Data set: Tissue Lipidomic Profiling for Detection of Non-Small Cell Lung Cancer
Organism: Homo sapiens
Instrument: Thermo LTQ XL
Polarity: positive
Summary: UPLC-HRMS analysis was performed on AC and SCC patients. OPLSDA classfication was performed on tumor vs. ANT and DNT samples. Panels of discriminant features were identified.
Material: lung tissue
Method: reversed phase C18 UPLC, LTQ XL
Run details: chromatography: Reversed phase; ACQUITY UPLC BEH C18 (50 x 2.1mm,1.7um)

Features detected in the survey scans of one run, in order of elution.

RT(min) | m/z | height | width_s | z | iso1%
14.29 | 197.2487 | 1.1e4 | 24 | - | -
14.29 | 1257.0973 | 9.2e3 | 9 | 1 | 51
14.29 | 662.5387 | 7.5e3 | 12 | - | -
14.29 | 662.6189 | 7.3e3 | 12 | - | -
14.29 | 715.5106 | 7.2e3 | 12 | 1 | 27
14.29 | 662.5200 | 6.8e3 | 12 | 1 | 42
14.29 | 774.6755 | 5.8e3 | 17 | - | -
14.29 | 662.6477 | 5.5e3 | 12 | - | -
14.29 | 199.0984 | 5.2e3 | 43 | - | -
14.29 | 662.4977 | 5.0e3 | 12 | - | -
14.29 | 704.6197 | 4.6e3 | 12 | - | -
14.33 | 870.6235 | 3.6e4 | 22 | 1 | 46
14.33 | 1262.0528 | 2.8e4 | 12 | 1 | 72
14.33 | 1212.0370 | 2.1e4 | 12 | 1 | 70
14.33 | 1328.8795 | 1.6e4 | 12 | 1 | 80
14.33 | 1238.0483 | 1.4e4 | 22 | 1 | 60
14.33 | 1146.3284 | 1.3e4 | 10 | 1 | 97
14.33 | 1207.0818 | 1.2e4 | 10 | 1 | 67
14.33 | 596.5623 | 1.2e4 | 12 | 1 | 27
14.33 | 1181.0679 | 1.0e4 | 12 | 1 | 74
14.33 | 633.4867 | 9.3e3 | 12 | - | -
14.33 | 1288.0678 | 8.1e3 | 12 | 1 | 67
14.33 | 648.6316 | 8.0e3 | 10 | - | -
14.33 | 624.6304 | 6.7e3 | 17 | - | -
14.33 | 828.6479 | 5.2e3 | 24 | - | -
14.33 | 903.7047 | 5.2e3 | 24 | - | -
14.37 | 806.6089 | 4.4e4 | 12 | 1 | 38
14.37 | 801.6596 | 3.0e4 | 17 | 1 | 16
14.37 | 1251.8339 | 1.8e4 | 12 | 1 | 67
14.37 | 622.5790 | 1.1e4 | 15 | 1 | 37
14.37 | 818.6724 | 9.6e3 | 12 | - | -
14.42 | 803.6665 | 4.4e4 | 12 | 1 | 32
14.42 | 552.5728 | 1.6e4 | 10 | 1 | 34
14.42 | 682.6352 | 5.2e3 | 12 | - | -
14.42 | 622.6147 | 5.2e3 | 10 | - | -
14.46 | 826.6712 | 4.8e4 | 12 | 1 | 43
14.46 | 704.5614 | 4.7e4 | 10 | 1 | 29
14.46 | 1134.7906 | 3.9e4 | 10 | 1 | 51
14.46 | 828.6938 | 2.2e4 | 10 | - | -
14.46 | 675.6778 | 1.7e4 | 12 | - | -
14.46 | 311.0146 | 1.2e4 | 60 | - | -
14.46 | 824.6168 | 9.2e3 | 10 | - | -
14.46 | 1151.8185 | 7.8e3 | 10 | 1 | 61
14.46 | 669.5454 | 7.1e3 | 10 | - | -
14.46 | 654.5685 | 4.9e3 | 10 | - | -
14.46 | 1290.0811 | 4.7e3 | 12 | - | -
14.50 | 756.5929 | 4.4e4 | 12 | 1 | 36
14.50 | 698.2576 | 4.1e4 | 12 | 1 | 36
14.50 | 1264.0700 | 3.9e4 | 7 | 1 | 77
14.50 | 659.5030 | 3.0e4 | 7 | 1 | 34
14.50 | 760.5875 | 3.0e4 | 36 | 1 | 43
14.50 | 630.6210 | 2.9e4 | 10 | - | -
14.50 | 1108.7733 | 1.7e4 | 12 | - | -
14.50 | 786.6028 | 1.6e4 | 49 | - | -
14.50 | 752.5594 | 1.2e4 | 12 | - | -
14.50 | 666.6071 | 1.0e4 | 7 | - | -
14.50 | 1259.1120 | 8.8e3 | 7 | - | -
14.50 | 698.6107 | 7.0e3 | 12 | 1 | 55
14.50 | 681.4844 | 5.1e3 | 27 | - | -
14.54 | 801.6895 | 7.6e3 | 10 | - | -
14.58 | 816.6483 | 5.2e4 | 19 | 1 | 50
14.58 | 1281.8453 | 4.8e4 | 9 | 1 | 77
14.58 | 883.6489 | 3.9e4 | 14 | 1 | 55
14.58 | 813.5660 | 1.9e4 | 12 | 1 | 48
14.58 | 813.6057 | 1.8e4 | 12 | 1 | 75
14.58 | 892.6801 | 1.7e4 | 12 | 1 | 51
14.58 | 813.4942 | 1.2e4 | 12 | 3 | 99
14.58 | 813.4735 | 9.8e3 | 14 | 3 | 151
14.58 | 813.5305 | 9.2e3 | 14 | 3 | 137
14.58 | 851.6396 | 8.9e3 | 21 | 1 | 42
14.58 | 775.6747 | 4.9e3 | 7 | - | -
14.61 | 814.7180 | 4.7e4 | 16 | - | -
14.61 | 814.6418 | 2.4e4 | 16 | - | -
14.61 | 203.4248 | 2.2e4 | 14 | 2 | 21
14.61 | 826.1641 | 1.8e4 | 9 | 1 | 24
14.61 | 972.7355 | 1.8e4 | 9 | 1 | 51
14.61 | 1232.5087 | 1.6e4 | 9 | 2 | 105
14.61 | 814.7802 | 1.5e4 | 12 | 1 | 36
14.61 | 814.7926 | 1.5e4 | 7 | 1 | 40
14.61 | 814.8059 | 1.4e4 | 7 | - | -
14.61 | 203.5499 | 1.4e4 | 9 | - | -
14.61 | 283.7540 | 1.3e4 | 28 | - | -
14.61 | 203.6751 | 9.7e3 | 14 | - | -
14.61 | 813.4335 | 9.3e3 | 12 | 3 | 202
14.61 | 813.3902 | 9.1e3 | 9 | 2 | 103
14.61 | 273.5057 | 8.6e3 | 31 | - | -
14.61 | 199.1021 | 8.2e3 | 21 | - | -
14.61 | 816.3930 | 7.8e3 | 9 | 1 | 35
14.61 | 732.5932 | 7.1e3 | 7 | - | -
14.61 | 814.8727 | 6.8e3 | 9 | - | -
14.61 | 814.5094 | 6.7e3 | 14 | - | -
14.61 | 813.3510 | 6.4e3 | 9 | - | -
14.61 | 813.3621 | 6.2e3 | 12 | - | -
14.61 | 813.3796 | 6.1e3 | 12 | 2 | 154
14.61 | 813.2960 | 5.4e3 | 12 | - | -
14.61 | 813.3418 | 5.3e3 | 12 | - | -
14.61 | 815.0691 | 4.9e3 | 9 | - | -
14.65 | 594.5836 | 4.3e4 | 12 | 1 | 36
14.65 | 813.6302 | 2.9e4 | 16 | 1 | 50
14.65 | 813.7521 | 2.0e4 | 19 | - | -
14.65 | 814.9521 | 4.7e3 | 12 | - | -
14.69 | 787.6390 | 3.9e4 | 12 | 1 | 50
14.69 | 628.6031 | 1.5e4 | 12 | 1 | 40
14.69 | 787.6025 | 1.2e4 | 12 | 1 | 41
14.69 | 918.6964 | 9.3e3 | 14 | 1 | 55
14.69 | 787.7665 | 7.6e3 | 9 | - | -
14.69 | 1481.2743 | 7.5e3 | 9 | 1 | 78
14.69 | 812.6602 | 7.2e3 | 9 | 2 | 141
14.69 | 946.7211 | 6.0e3 | 12 | - | -
14.69 | 1220.0025 | 5.5e3 | 9 | - | -
14.69 | 200.1332 | 5.2e3 | 9 | - | -
14.73 | 800.6639 | 5.2e4 | 9 | 1 | 42
14.73 | 868.6802 | 4.1e4 | 12 | 1 | 53
14.73 | 842.6637 | 4.0e4 | 16 | 1 | 46
14.73 | 826.6785 | 3.2e4 | 16 | 1 | 47
14.73 | 857.6324 | 1.9e4 | 12 | 1 | 42
14.73 | 196.9209 | 1.1e4 | 12 | - | -
14.73 | 789.6588 | 8.2e3 | 7 | - | -
14.73 | 832.6063 | 7.9e3 | 17 | 1 | 57
14.73 | 838.6714 | 6.0e3 | 19 | - | -
14.73 | 896.7152 | 5.8e3 | 9 | - | -
14.73 | 861.6826 | 5.8e3 | 9 | - | -
14.73 | 1206.4907 | 5.3e3 | 12 | - | -
14.73 | 1456.2582 | 5.2e3 | 9 | - | -
14.77 | 1265.8501 | 4.9e4 | 14 | 1 | 70
14.77 | 668.5964 | 1.4e4 | 14 | 1 | 34
14.77 | 648.5942 | 1.3e4 | 19 | 1 | 47
14.77 | 672.6303 | 1.2e4 | 14 | 1 | 51
14.77 | 197.2426 | 1.0e4 | 14 | - | -
14.77 | 850.6319 | 7.6e3 | 7 | - | -
14.77 | 1282.8798 | 6.5e3 | 12 | - | -
14.77 | 626.5723 | 4.7e3 | 9 | - | -
14.81 | 817.6803 | 2.3e4 | 12 | 1 | 56
14.81 | 902.7006 | 1.5e4 | 14 | 1 | 63
14.81 | 1222.3457 | 8.1e3 | 10 | 1 | 83
14.81 | 1220.3475 | 6.5e3 | 10 | - | -
14.81 | 669.5443 | 5.1e3 | 17 | - | -
14.85 | 774.6043 | 5.4e4 | 10 | 1 | 43
14.85 | 800.6194 | 3.0e4 | 14 | 1 | 44
14.85 | 832.6650 | 2.6e4 | 10 | 1 | 50
14.85 | 894.6966 | 2.1e4 | 14 | 1 | 67
14.85 | 824.6177 | 1.3e4 | 12 | 1 | 52
14.85 | 698.6094 | 1.3e4 | 10 | 1 | 67
14.85 | 758.5718 | 1.1e4 | 33 | 1 | 44
14.85 | 809.6270 | 8.0e3 | 14 | 1 | 25
14.85 | 792.6743 | 6.5e3 | 12 | - | -
14.89 | 876.6861 | 3.1e4 | 10 | 1 | 57
14.89 | 790.5624 | 2.7e4 | 34 | 1 | 40
14.89 | 806.6499 | 2.3e4 | 10 | 1 | 46
14.89 | 406.3301 | 1.9e4 | 29 | - | -
14.89 | 826.6337 | 1.6e4 | 10 | 1 | 49
14.89 | 837.6834 | 1.6e4 | 12 | 1 | 41
14.89 | 695.5602 | 1.4e4 | 10 | 1 | 43
14.89 | 786.6044 | 1.3e4 | 29 | - | -
14.89 | 735.5745 | 1.0e4 | 29 | 1 | 20
14.89 | 1204.7788 | 8.9e3 | 34 | 1 | 63
14.89 | 766.6585 | 8.2e3 | 10 | - | -
14.89 | 849.7058 | 7.6e3 | 7 | - | -
14.89 | 780.6374 | 7.6e3 | 21 | 1 | 34
14.89 | 885.6635 | 7.6e3 | 14 | - | -
14.89 | 675.6773 | 6.6e3 | 14 | - | -
14.89 | 1295.8586 | 6.2e3 | 10 | 1 | 64
14.89 | 652.5894 | 6.2e3 | 12 | - | -
14.89 | 815.7375 | 6.1e3 | 12 | - | -
14.89 | 676.6817 | 4.7e3 | 14 | - | -
14.93 | 666.6413 | 3.5e4 | 10 | 1 | 40
14.93 | 338.3428 | 2.1e4 | 29 | - | -
14.93 | 622.6145 | 1.6e4 | 10 | - | -
14.93 | 680.4818 | 1.3e4 | 29 | - | -
14.93 | 596.5989 | 1.0e4 | 17 | 1 | 40
14.93 | 674.6095 | 6.9e3 | 17 | 1 | 52
14.93 | 197.2377 | 5.7e3 | 19 | - | -
14.97 | 872.6392 | 4.6e4 | 19 | 1 | 45
14.97 | 598.5784 | 2.8e4 | 22 | 1 | 33
14.97 | 660.6302 | 2.5e4 | 12 | 1 | 35
14.97 | 841.7170 | 2.0e4 | 10 | - | -
14.97 | 640.6242 | 1.1e4 | 17 | 1 | 43
14.97 | 850.6689 | 6.5e3 | 12 | - | -
14.97 | 859.7253 | 6.0e3 | 10 | - | -
14.97 | 656.5968 | 5.6e3 | 12 | 1 | 54
14.97 | 899.6590 | 5.6e3 | 15 | - | -
14.97 | 849.6834 | 5.5e3 | 12 | - | -
15.01 | 1339.8878 | 3.8e4 | 12 | 1 | 70
15.01 | 608.5993 | 2.7e4 | 10 | 1 | 34
15.01 | 801.6639 | 2.1e4 | 12 | - | -
15.01 | 1361.8673 | 9.9e3 | 12 | 1 | 76
15.05 | 814.6775 | 4.9e4 | 10 | - | -
15.05 | 823.6675 | 3.6e4 | 10 | 1 | 41
15.05 | 1356.9138 | 3.3e4 | 12 | 1 | 70
15.05 | 904.7173 | 2.5e4 | 22 | 1 | 64
15.05 | 871.6488 | 1.3e4 | 12 | - | -
15.05 | 579.5357 | 7.6e3 | 14 | - | -
15.05 | 200.4246 | 5.1e3 | 12 | - | -
15.09 | 1216.0689 | 3.9e4 | 12 | 1 | 81
15.09 | 645.5446 | 3.6e4 | 12 | 1 | 32
15.09 | 834.6388 | 3.6e4 | 10 | 1 | 52
15.09 | 1242.0848 | 3.1e4 | 10 | 1 | 78
15.09 | 776.6558 | 2.4e4 | 12 | 1 | 37
15.09 | 1211.1124 | 1.5e4 | 10 | 1 | 77
15.09 | 664.6254 | 1.4e4 | 14 | 1 | 42
15.09 | 898.6545 | 1.3e4 | 17 | - | -
15.09 | 1237.1283 | 1.2e4 | 10 | 1 | 72
15.09 | 801.7321 | 9.9e3 | 12 | - | -
15.09 | 638.6102 | 9.5e3 | 10 | 1 | 34
15.09 | 635.5033 | 7.9e3 | 10 | - | -
15.09 | 624.5947 | 6.4e3 | 15 | 1 | 30
15.09 | 667.5096 | 5.9e3 | 10 | - | -
15.09 | 803.6712 | 5.8e3 | 10 | - | -
15.09 | 801.7610 | 5.5e3 | 14 | - | -
15.13 | 385.3517 | 4.8e4 | 31 | 1 | 9
15.13 | 758.6079 | 3.1e4 | 10 | 1 | 40
15.13 | 808.6231 | 2.1e4 | 10 | 1 | 41
15.13 | 650.6465 | 1.1e4 | 7 | - | -
15.13 | 328.2856 | 9.8e3 | 12 | - | -
15.13 | 1294.3659 | 9.2e3 | 7 | 1 | 126
15.13 | 130.1590 | 5.5e3 | 29 | - | -
15.13 | 671.5600 | 5.3e3 | 10 | - | -
15.17 | 784.6236 | 2.0e4 | 12 | 1 | 51
15.17 | 1153.8326 | 1.9e4 | 10 | 1 | 78
15.17 | 810.6391 | 1.6e4 | 12 | 1 | 45
15.17 | 820.6654 | 1.4e4 | 10 | - | -
15.17 | 692.6206 | 8.2e3 | 12 | - | -
15.17 | 1206.7877 | 4.8e3 | 29 | - | -
15.17 | 624.2373 | 4.7e3 | 38 | 1 | 62
15.21 | 648.6098 | 1.5e4 | 10 | - | -
15.21 | 693.6880 | 1.2e4 | 7 | - | -
15.21 | 920.7105 | 7.3e3 | 10 | 1 | 60
15.21 | 881.7209 | 6.4e3 | 14 | - | -
15.25 | 870.6966 | 4.4e4 | 14 | 1 | 42
15.25 | 974.7514 | 2.8e4 | 10 | 1 | 55
15.25 | 844.6800 | 2.7e4 | 12 | 1 | 63
15.25 | 1270.2385 | 2.3e4 | 7 | 1 | 112
15.25 | 894.6966 | 1.7e4 | 10 | 1 | 44
15.25 | 1292.2198 | 1.7e4 | 7 | - | -
15.25 | 804.7077 | 1.7e4 | 10 | - | -
15.25 | 896.7121 | 1.5e4 | 14 | 1 | 48
15.25 | 860.6381 | 1.0e4 | 22 | 1 | 43
15.25 | 818.6634 | 8.1e3 | 12 | - | -
15.25 | 636.6307 | 7.0e3 | 17 | - | -
15.25 | 199.1015 | 6.7e3 | 14 | - | -
15.25 | 1031.9722 | 5.9e3 | 14 | - | -
15.29 | 815.6686 | 5.1e4 | 17 | 1 | 59
15.29 | 815.6296 | 1.6e4 | 19 | 1 | 81
15.29 | 815.6123 | 1.3e4 | 12 | 1 | 55
15.29 | 815.5595 | 1.0e4 | 12 | - | -
15.29 | 197.2444 | 9.2e3 | 22 | - | -
15.29 | 644.5969 | 8.9e3 | 14 | 1 | 28
15.29 | 604.6025 | 8.6e3 | 12 | - | -
15.29 | 816.6265 | 8.2e3 | 9 | - | -
15.29 | 816.8053 | 7.0e3 | 9 | - | -
15.33 | 885.6649 | 3.9e4 | 12 | 1 | 44
15.33 | 816.7332 | 3.4e4 | 12 | - | -
15.33 | 1485.3050 | 1.4e4 | 9 | 1 | 85
15.33 | 203.9288 | 1.3e4 | 12 | - | -
15.33 | 866.7011 | 1.3e4 | 9 | 1 | 50
15.33 | 853.6561 | 9.4e3 | 10 | - | -
15.33 | 827.6775 | 9.0e3 | 9 | 2 | 129
15.33 | 816.5947 | 7.8e3 | 9 | - | -
15.33 | 810.6832 | 6.6e3 | 12 | - | -
15.33 | 204.1792 | 6.5e3 | 12 | - | -
15.33 | 815.4614 | 5.3e3 | 9 | - | -
15.37 | 815.7353 | 5.1e4 | 17 | 1 | 66
15.37 | 815.8164 | 9.5e3 | 14 | - | -
15.37 | 815.5769 | 8.6e3 | 12 | 1 | 47
15.37 | 906.7311 | 6.0e3 | 17 | 1 | 76
15.37 | 953.6524 | 5.8e3 | 17 | 1 | 87
15.37 | 850.6754 | 5.5e3 | 10 | 1 | 72
15.37 | 652.6254 | 5.4e3 | 10 | 1 | 37
15.41 | 802.6361 | 2.5e4 | 10 | 1 | 37
15.41 | 852.6488 | 8.6e3 | 10 | - | -
15.41 | 1370.3872 | 6.4e3 | 10 | 1 | 85
15.41 | 1368.3845 | 6.2e3 | 7 | - | -
15.41 | 773.6554 | 5.4e3 | 14 | - | -
15.41 | 605.6083 | 4.7e3 | 14 | - | -
15.45 | 834.6809 | 3.2e4 | 10 | 1 | 44
15.45 | 620.6358 | 3.0e4 | 10 | 1 | 35
15.45 | 828.6476 | 9.2e3 | 17 | 1 | 48
15.45 | 794.6884 | 8.8e3 | 7 | 1 | 62
15.49 | 624.6310 | 3.3e4 | 10 | 1 | 28
15.49 | 663.5730 | 1.3e4 | 12 | 1 | 51
15.49 | 367.3370 | 1.0e4 | 15 | 1 | 16
15.49 | 672.6281 | 7.7e3 | 10 | - | -
15.49 | 906.7765 | 5.6e3 | 10 | 1 | 51
15.49 | 932.7929 | 5.5e3 | 10 | 1 | 35
15.49 | 675.6773 | 5.4e3 | 49 | - | -
15.53 | 662.6468 | 4.9e4 | 10 | 1 | 34
15.53 | 819.7247 | 1.9e4 | 10 | 1 | 17
15.57 | 880.7176 | 4.0e4 | 10 | 1 | 45
15.57 | 668.6571 | 3.3e4 | 12 | 1 | 38
15.57 | 658.6125 | 2.3e4 | 10 | - | -
15.57 | 842.7092 | 1.3e4 | 8 | - | -
15.57 | 856.7173 | 1.2e4 | 15 | 1 | 54
15.57 | 618.6196 | 1.1e4 | 10 | 1 | 39
15.61 | 666.6417 | 4.9e4 | 10 | 1 | 33
15.61 | 647.5605 | 3.7e4 | 10 | 1 | 35
15.61 | 804.6861 | 1.3e4 | 10 | 1 | 52
15.61 | 1272.1296 | 1.2e4 | 10 | 1 | 102
15.61 | 786.6383 | 5.7e3 | 12 | - | -
15.61 | 607.5666 | 5.3e3 | 10 | - | -
15.66 | 1021.3053 | 9.3e3 | 7 | 1 | 90
15.66 | 1442.4054 | 6.4e3 | 10 | 1 | 119
15.66 | 383.3318 | 6.3e3 | 15 | 1 | 37
15.70 | 608.6356 | 2.1e4 | 10 | 1 | 38
15.70 | 826.7145 | 1.1e4 | 10 | - | -
15.70 | 736.6459 | 6.9e3 | 7 | 1 | 42
15.70 | 762.6606 | 5.1e3 | 10 | 1 | 52
15.74 | 676.6622 | 5.2e4 | 12 | 1 | 38
15.74 | 872.7115 | 1.4e4 | 13 | 1 | 52
15.74 | 846.6964 | 9.2e3 | 12 | 1 | 54
15.74 | 638.6460 | 6.4e3 | 15 | - | -
15.74 | 684.6150 | 4.7e3 | 18 | 1 | 40
15.78 | 898.7279 | 5.3e3 | 15 | 1 | 60
15.78 | 1028.7904 | 4.9e3 | 10 | - | -
15.82 | 1300.2860 | 3.9e4 | 10 | 1 | 96
15.82 | 1322.2666 | 2.0e4 | 10 | 1 | 95
15.82 | 708.6992 | 1.5e4 | 10 | - | -
15.82 | 695.7041 | 1.3e4 | 10 | 1 | 54
15.82 | 699.5967 | 1.2e4 | 12 | 1 | 31
15.82 | 709.7179 | 9.4e3 | 10 | 1 | 34
15.82 | 1033.9852 | 7.2e3 | 10 | 1 | 61
15.82 | 856.7269 | 6.6e3 | 10 | 1 | 45
15.82 | 197.2386 | 5.8e3 | 20 | - | -
15.82 | 962.7597 | 4.8e3 | 10 | - | -
15.86 | 830.6656 | 2.4e4 | 8 | 1 | 51
15.86 | 890.7820 | 4.8e3 | 9 | 1 | 56
15.91 | 965.8057 | 6.4e3 | 9 | 1 | 60
15.91 | 443.4214 | 5.6e3 | 53 | - | -
15.91 | 966.7561 | 5.5e3 | 5 | 1 | 86
15.91 | 840.7286 | 5.4e3 | 8 | - | -
15.91 | 622.6504 | 5.1e3 | 7 | - | -
15.95 | 652.6624 | 5.3e4 | 9 | 1 | 33
15.95 | 117.3687 | 4.6e4 | 7 | - | -
15.95 | 117.4798 | 2.8e4 | 6 | - | -
15.95 | 136.0619 | 6.2e3 | 31 | - | -
15.97 | 117.2578 | 4.7e4 | 7 | 3 | 26
15.97 | 117.1467 | 4.6e4 | 7 | - | -
15.97 | 118.0863 | 2.8e4 | 88 | - | -
15.97 | 1096.3250 | 1.1e4 | 7 | 1 | 86
15.97 | 1095.3259 | 9.2e3 | 7 | - | -
15.97 | 1082.3306 | 5.4e3 | 7 | 1 | 99
15.99 | 301.1421 | 6.8e3 | 40 | - | -
16.01 | 992.7737 | 4.0e4 | 7 | 1 | 65
16.01 | 892.7415 | 2.0e4 | 12 | 1 | 59
16.01 | 832.7169 | 1.0e4 | 9 | 1 | 51
16.01 | 367.3368 | 8.6e3 | 9 | 1 | 22
16.01 | 413.2668 | 5.6e3 | 26 | 1 | 24
16.01 | 999.8136 | 4.7e3 | 7 | 1 | 50
16.03 | 942.7569 | 1.5e4 | 9 | 1 | 58
16.03 | 997.7265 | 4.8e3 | 7 | 1 | 61
16.05 | 866.7249 | 6.8e3 | 13 | 1 | 61
16.05 | 197.2459 | 5.8e3 | 8 | - | -
16.07 | 738.6620 | 6.2e3 | 11 | 1 | 50
16.09 | 636.6673 | 3.5e4 | 6 | 1 | 38
16.09 | 406.3303 | 2.8e4 | 48 | - | -
16.09 | 764.6786 | 1.6e4 | 10 | 1 | 58
16.09 | 132.1020 | 1.2e4 | 64 | - | -
16.09 | 790.6937 | 1.2e4 | 10 | 1 | 46
16.09 | 250.9571 | 5.3e3 | 12 | - | -
16.09 | 712.6462 | 4.9e3 | 11 | 1 | 48
16.11 | 130.1591 | 1.2e4 | 61 | - | -
16.11 | 144.1021 | 7.2e3 | 71 | - | -
16.11 | 197.2474 | 4.9e3 | 6 | - | -
16.15 | 918.7574 | 3.3e4 | 16 | 1 | 60
16.15 | 896.7145 | 7.6e3 | 7 | 1 | 61
16.15 | 973.7277 | 7.3e3 | 6 | 1 | 83
16.15 | 221.0609 | 5.6e3 | 30 | - | -
16.15 | 817.7129 | 5.5e3 | 19 | - | -
16.17 | 994.7894 | 2.4e4 | 8 | 1 | 58
16.19 | 994.3336 | 2.4e4 | 11 | 1 | 95
16.19 | 678.6780 | 1.7e4 | 8 | 1 | 38
16.21 | 125.4824 | 3.4e4 | 7 | 3 | 31
16.21 | 125.5934 | 3.4e4 | 7 | - | -
16.21 | 125.3713 | 3.1e4 | 7 | - | -
16.21 | 125.7044 | 2.1e4 | 6 | - | -
16.24 | 967.8225 | 9.8e3 | 10 | 1 | 71
16.24 | 1169.3458 | 8.3e3 | 7 | 1 | 103
16.26 | 941.8073 | 2.2e4 | 8 | 1 | 55
16.28 | 908.7516 | 4.4e4 | 7 | 1 | 61
16.28 | 869.7455 | 2.5e4 | 17 | 1 | 23
16.28 | 863.6943 | 2.0e4 | 7 | 1 | 62
16.28 | 922.7642 | 1.8e4 | 7 | 1 | 64
16.28 | 842.7260 | 1.6e4 | 14 | - | -
16.28 | 921.7463 | 1.6e4 | 8 | - | -
16.28 | 899.7116 | 1.5e4 | 11 | 1 | 68
16.28 | 901.6483 | 1.3e4 | 8 | 1 | 58
16.28 | 924.7461 | 6.4e3 | 7 | 1 | 30
16.28 | 125.1073 | 6.1e3 | 34 | - | -
16.28 | 897.7651 | 6.1e3 | 7 | - | -
16.29 | 1020.8033 | 1.4e4 | 7 | 1 | 99
16.29 | 104.9765 | 9.5e3 | 7 | - | -
16.31 | 949.7272 | 1.0e4 | 8 | 1 | 73
16.31 | 915.6849 | 6.9e3 | 11 | 1 | 49
16.35 | 197.2440 | 6.2e3 | 18 | - | -
16.37 | 868.7433 | 4.9e4 | 16 | - | -
16.37 | 1465.9981 | 1.1e4 | 26 | - | -
16.37 | 778.6935 | 5.0e3 | 17 | 1 | 53
16.39 | 925.7283 | 1.5e4 | 7 | 1 | 59
16.41 | 102.4214 | 9.9e3 | 8 | - | -
16.43 | 1022.8192 | 1.3e4 | 13 | 1 | 68
16.43 | 1464.9954 | 1.1e4 | 28 | - | -
